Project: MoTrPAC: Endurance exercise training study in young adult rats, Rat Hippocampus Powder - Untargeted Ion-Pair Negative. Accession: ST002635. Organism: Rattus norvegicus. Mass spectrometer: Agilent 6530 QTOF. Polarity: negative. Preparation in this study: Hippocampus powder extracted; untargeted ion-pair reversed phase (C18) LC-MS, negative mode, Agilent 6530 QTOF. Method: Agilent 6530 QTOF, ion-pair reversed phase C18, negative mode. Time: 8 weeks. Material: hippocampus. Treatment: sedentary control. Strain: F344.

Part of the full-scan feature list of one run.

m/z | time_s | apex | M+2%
736.376 | 144 | 1.3e3 | -
500.125 | 144 | 1.3e3 | -
649.195 | 144 | 1.3e3 | -
705.133 | 144 | 1.2e3 | -
659.135 | 144 | 1.2e3 | -
111.021 | 144 | 1.1e3 | -
379.175 | 144 | 1.1e3 | -
829.212 | 144 | 1.0e3 | -
656.174 | 144 | 9.3e2 | -
752.217 | 144 | 8.9e2 | -
625.202 | 145 | 3.6e3 | -
662.190 | 145 | 2.4e3 | -
784.295 | 145 | 1.3e3 | -
569.186 | 145 | 1.2e3 | -
676.138 | 145 | 1.2e3 | -
484.159 | 145 | 1.2e3 | -
770.189 | 145 | 1.1e3 | -
342.988 | 145 | 1.1e3 | -
663.180 | 145 | 1.1e3 | -
689.129 | 145 | 1.0e3 | -
702.095 | 145 | 9.8e2 | -
776.209 | 145 | 9.7e2 | -
727.169 | 145 | 9.4e2 | -
509.114 | 146 | 4.2e3 | -
554.127 | 146 | 3.6e3 | -
110.026 | 146 | 1.9e3 | -
99.926 | 146 | 1.7e3 | -
831.225 | 146 | 1.3e3 | -
591.116 | 146 | 1.3e3 | -
807.177 | 146 | 1.2e3 | -
696.125 | 146 | 1.2e3 | -
407.068 | 146 | 1.1e3 | -
388.052 | 146 | 1.1e3 | -
815.265 | 146 | 1.1e3 | -
416.017 | 146 | 8.9e2 | -
576.109 | 147 | 3.5e3 | 28
472.125 | 147 | 2.9e3 | -
647.182 | 147 | 1.8e3 | -
529.177 | 147 | 1.5e3 | -
658.113 | 147 | 1.5e3 | -
536.058 | 147 | 1.4e3 | -
347.048 | 147 | 1.2e3 | -
699.110 | 147 | 1.2e3 | -
611.178 | 147 | 1.2e3 | -
458.103 | 147 | 1.2e3 | -
738.175 | 147 | 1.1e3 | -
713.224 | 147 | 9.0e2 | -
552.058 | 148 | 1.8e3 | -
616.076 | 148 | 1.6e3 | -
588.066 | 148 | 1.5e3 | -
483.055 | 148 | 1.4e3 | -
692.060 | 148 | 1.4e3 | -
674.144 | 148 | 1.2e3 | -
612.040 | 148 | 9.5e2 | -
124.008 | 148 | 9.1e2 | -
359.003 | 149 | 3.8e3 | -
401.051 | 149 | 2.7e3 | -
360.999 | 149 | 2.7e3 | -
494.109 | 149 | 2.2e3 | -
628.043 | 149 | 2.0e3 | -
560.147 | 149 | 1.8e3 | -
572.100 | 149 | 1.7e3 | -
516.990 | 149 | 1.6e3 | -
540.045 | 149 | 1.6e3 | -
429.051 | 149 | 1.3e3 | -
1033.987 | 149 | 1.2e3 | -
646.023 | 149 | 9.0e2 | -
534.081 | 150 | 2.7e3 | -
423.033 | 150 | 2.6e3 | -
134.048 | 150 | 2.3e3 | -
452.084 | 150 | 2.2e3 | -
523.009 | 150 | 1.5e3 | -
610.056 | 150 | 1.2e3 | -
100.934 | 150 | 1.0e3 | -
540.098 | 150 | 1.0e3 | -
505.037 | 151 | 2.9e3 | -
441.006 | 151 | 2.3e3 | -
630.037 | 151 | 1.5e3 | -
591.109 | 151 | 1.4e3 | -
554.059 | 151 | 9.4e2 | -
476.962 | 151 | 9.3e2 | -
588.029 | 152 | 1.1e3 | -
143.991 | 152 | 1.0e3 | -
698.087 | 152 | 9.2e2 | -
587.036 | 153 | 1.6e3 | -
634.058 | 153 | 1.1e3 | -
562.984 | 154 | 1.8e3 | -
141.017 | 154 | 1.7e3 | -
581.018 | 154 | 1.2e3 | -
558.964 | 155 | 1.6e3 | -
720.972 | 155 | 1.4e3 | -
1051.948 | 155 | 1.3e3 | -
814.931 | 155 | 1.1e3 | -
734.927 | 155 | 1.0e3 | -
511.951 | 155 | 9.3e2 | -
556.970 | 156 | 2.6e3 | -
480.986 | 156 | 2.3e3 | -
374.993 | 156 | 1.2e3 | -
614.923 | 156 | 1.2e3 | -
714.961 | 156 | 1.2e3 | -
640.966 | 156 | 1.1e3 | -
498.983 | 156 | 1.1e3 | -
580.986 | 156 | 1.1e3 | -
299.007 | 156 | 1.1e3 | -
532.923 | 156 | 9.5e2 | -
482.981 | 156 | 9.1e2 | -
463.009 | 157 | 2.1e3 | -
538.998 | 157 | 1.9e3 | -
381.009 | 157 | 1.7e3 | -
474.968 | 157 | 1.6e3 | -
796.963 | 157 | 9.8e2 | -
644.996 | 157 | 9.4e2 | -
674.941 | 157 | 9.1e2 | -
456.996 | 158 | 1.5e3 | -
574.951 | 158 | 1.3e3 | -
505.001 | 158 | 1.2e3 | -
658.939 | 158 | 1.2e3 | -
632.955 | 158 | 1.1e3 | -
576.938 | 158 | 9.2e2 | -
478.987 | 158 | 9.0e2 | -
656.951 | 159 | 1.4e3 | -
510.934 | 159 | 1.3e3 | -
592.939 | 159 | 1.1e3 | -
422.996 | 159 | 9.7e2 | -
217.003 | 160 | 2.6e3 | -
638.971 | 160 | 2.0e3 | -
621.001 | 160 | 1.7e3 | -
698.927 | 160 | 1.0e3 | -
234.976 | 160 | 9.4e2 | -
516.954 | 161 | 1.2e3 | -
616.922 | 161 | 9.3e2 | -
598.960 | 162 | 9.6e2 | -
692.915 | 163 | 9.3e2 | -
545.014 | 164 | 1.1e3 | -
463.012 | 166 | 1.6e3 | -
982.994 | 167 | 9.8e2 | -
680.954 | 167 | 8.9e2 | -
216.854 | 183 | 2.6e3 | -
234.976 | 190 | 1.1e3 | -
498.983 | 190 | 9.2e2 | -
474.969 | 191 | 1.0e3 | -
574.945 | 191 | 9.4e2 | -
422.998 | 195 | 9.3e2 | -
558.966 | 196 | 9.2e2 | -
656.947 | 197 | 9.2e2 | -
217.003 | 202 | 1.6e3 | -
576.940 | 202 | 9.9e2 | -
456.995 | 202 | 9.0e2 | -
463.012 | 204 | 9.5e2 | -
534.922 | 205 | 9.4e2 | -
674.943 | 206 | 9.9e2 | -
118.925 | 206 | 9.6e2 | -
158.939 | 207 | 3.0e3 | -
529.924 | 211 | 1.0e3 | -
102.976 | 212 | 9.5e2 | -
534.017 | 215 | 1.0e3 | -
337.062 | 216 | 1.2e3 | -
639.080 | 216 | 9.5e2 | -
436.109 | 218 | 1.8e3 | -
185.971 | 218 | 9.1e2 | -
228.959 | 219 | 1.4e3 | -
100.934 | 220 | 3.1e3 | -
243.977 | 221 | 1.7e3 | -
147.050 | 222 | 3.8e3 | -
247.971 | 222 | 1.2e3 | -
349.019 | 223 | 2.0e3 | -
315.081 | 225 | 2.3e3 | -
346.012 | 225 | 1.3e3 | -
148.051 | 225 | 1.1e3 | -
227.961 | 226 | 3.9e3 | -
216.962 | 226 | 2.0e3 | -
181.977 | 226 | 1.5e3 | -
293.100 | 226 | 1.2e3 | -
478.099 | 226 | 1.1e3 | -
617.100 | 226 | 1.0e3 | -
267.074 | 228 | 2.0e3 | -
98.025 | 228 | 1.4e3 | -
535.153 | 229 | 1.4e3 | -
678.064 | 229 | 1.3e3 | -
202.983 | 229 | 1.0e3 | -
467.038 | 229 | 9.1e2 | -
184.972 | 230 | 3.1e3 | -
165.960 | 232 | 9.4e2 | -
133.924 | 233 | 1.2e3 | -
722.027 | 236 | 9.1e2 | -
353.029 | 237 | 1.6e3 | -
522.063 | 237 | 1.1e3 | -
707.062 | 238 | 9.2e2 | -
1094.031 | 238 | 9.0e2 | -
515.045 | 239 | 1.4e3 | -
719.020 | 239 | 8.8e2 | -
700.045 | 240 | 1.2e3 | -
715.011 | 240 | 1.2e3 | -
516.047 | 240 | 1.1e3 | -
740.000 | 240 | 1.1e3 | 31
718.021 | 241 | 1.0e3 | -
907.028 | 242 | 8.8e2 | -
429.137 | 243 | 1.7e3 | -
451.120 | 243 | 1.1e3 | -
1079.942 | 245 | 1.2e3 | -
